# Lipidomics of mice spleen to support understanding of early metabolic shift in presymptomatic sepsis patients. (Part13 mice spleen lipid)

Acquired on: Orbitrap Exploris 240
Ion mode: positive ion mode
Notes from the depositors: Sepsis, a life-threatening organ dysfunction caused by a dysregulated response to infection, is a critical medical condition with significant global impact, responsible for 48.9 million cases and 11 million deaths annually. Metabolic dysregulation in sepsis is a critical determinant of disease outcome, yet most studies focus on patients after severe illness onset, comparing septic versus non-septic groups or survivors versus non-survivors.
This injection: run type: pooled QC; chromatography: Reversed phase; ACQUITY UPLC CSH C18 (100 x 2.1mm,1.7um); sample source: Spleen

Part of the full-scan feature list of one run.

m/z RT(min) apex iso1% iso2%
654.247 6.43 3.3e6 63 38
450.431 6.43 7.8e5 38 -
856.586 6.43 6.1e5 - -
519.139 6.44 2.8e6 48 35
522.151 6.44 1.6e6 40 -
647.145 6.44 7.7e5 63 50
802.247 6.44 5.1e5 64 -
788.232 6.45 1.1e6 68 -
804.263 6.45 6.0e5 55 -
446.121 6.46 1.2e6 - -
743.173 6.46 9.2e5 - -
447.118 6.46 6.4e5 - -
892.257 6.47 3.5e6 - -
842.198 6.47 8.2e5 - -
429.089 6.47 7.3e5 - -
803.161 6.49 1.8e6 - -
711.166 6.49 1.7e6 - -
356.070 6.49 6.1e5 - -
832.293 6.49 5.0e5 - -
893.259 6.50 3.3e6 - -
894.257 6.50 3.1e6 55 38
593.158 6.50 2.5e6 57 -
871.568 6.50 9.3e5 - -
631.214 6.50 8.5e5 - -
744.175 6.50 7.8e5 65 -
772.140 6.50 7.3e5 - -
725.141 6.51 7.3e6 - -
759.277 6.51 3.7e6 - -
760.275 6.51 2.9e6 51 23
670.239 6.51 2.8e6 46 -
727.141 6.51 1.8e6 51 -
673.242 6.51 6.7e5 - -
736.242 6.51 5.6e5 - -
727.235 6.52 1.7e6 - -
740.559 6.52 7.9e5 - -
793.121 6.52 5.0e5 - -
703.150 6.53 2.9e6 - -
684.202 6.53 1.6e6 - -
523.097 6.53 1.5e6 49 -
567.069 6.53 7.8e5 - -
